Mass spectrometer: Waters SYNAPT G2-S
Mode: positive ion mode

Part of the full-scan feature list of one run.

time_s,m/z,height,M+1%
302,768.124,2.5e2,-
302,170.129,2.2e2,-
302,210.111,1.6e2,-
303,183.113,2.8e2,-
303,150.114,2.6e2,-
303,82.998,3.7e2,-
303,197.128,2.6e2,-
304,194.119,4.7e2,-
304,768.119,2.2e2,-
304,240.985,2.2e2,-
304,102.968,2.1e2,-
304,768.129,1.9e2,-
305,384.563,2.4e2,-
305,82.998,4.8e2,-
305,280.099,5.5e2,-
305,126.023,2.2e2,-
305,161.097,2.1e2,-
305,768.120,2.5e2,-
306,111.091,2.9e2,-
306,150.111,2.6e2,-
306,171.150,2.6e2,-
308,341.178,2.6e2,-
308,136.064,2.2e2,-
308,338.971,1.7e2,-
308,183.112,3.0e2,-
309,142.035,1.6e2,-
309,768.130,3.1e2,-
309,384.566,2.6e2,-
309,187.144,1.7e2,-
310,99.979,2.7e2,-
310,172.944,2.5e2,-
310,149.024,2.3e2,-
310,111.092,3.3e2,-
310,101.009,1.5e2,-
311,177.128,1.7e2,-
312,240.986,2.2e2,-
312,413.265,1.7e2,-
312,128.952,1.5e2,-
312,113.951,1.5e2,-
312,126.023,2.1e2,-
